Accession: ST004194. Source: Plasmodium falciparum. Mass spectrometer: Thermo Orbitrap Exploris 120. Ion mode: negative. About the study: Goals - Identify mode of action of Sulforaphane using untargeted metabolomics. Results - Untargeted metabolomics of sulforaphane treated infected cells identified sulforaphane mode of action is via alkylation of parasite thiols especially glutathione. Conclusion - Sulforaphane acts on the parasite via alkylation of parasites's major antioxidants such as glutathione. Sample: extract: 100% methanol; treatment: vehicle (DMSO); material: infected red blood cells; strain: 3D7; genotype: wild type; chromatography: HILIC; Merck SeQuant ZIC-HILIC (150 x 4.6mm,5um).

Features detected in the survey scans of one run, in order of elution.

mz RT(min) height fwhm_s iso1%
436.835 13.79 2.6e5 14 -
370.863 13.79 2.3e5 16 -
542.798 13.79 1.7e5 11 -
422.087 13.80 6.7e4 9 -
224.916 13.82 1.9e5 19 -
129.019 13.82 1.7e5 15 -
173.009 13.83 2.8e5 11 -
330.871 13.83 2.0e5 17 -
292.203 13.83 6.5e4 56 -
416.842 13.83 6.5e4 27 -
472.812 13.86 6.1e4 13 -
406.839 13.88 6.7e4 11 -
264.899 13.89 2.9e5 17 -
88.988 13.89 2.0e5 18 -
224.906 13.91 3.1e5 15 -
406.830 13.91 6.1e4 11 -
260.873 13.92 1.6e5 9 -
260.883 13.92 9.8e4 12 -
300.866 13.92 8.4e4 9 -
533.253 13.92 7.1e4 33 -
103.004 13.92 7.1e4 44 -
300.875 13.92 6.8e4 14 -
366.837 13.92 6.2e4 10 -
118.942 13.94 2.7e5 11 -
158.934 13.94 1.7e5 13 -
238.901 13.94 1.0e5 11 -
93.021 13.94 6.3e4 35 -
216.909 13.96 1.6e5 9 -
238.891 13.96 1.4e5 8 -
175.025 13.96 1.3e5 10 -
350.870 13.96 8.2e4 26 -
531.255 13.96 7.6e4 32 -
216.919 13.96 7.4e4 11 -
154.947 13.96 7.1e4 40 -
757.552 13.97 8.0e4 16 44
549.296 13.97 7.3e4 6 -
346.844 13.97 7.0e4 12 -
743.537 13.99 2.0e5 17 45
547.317 13.99 7.6e4 15 -
165.019 14.00 4.4e5 26 -
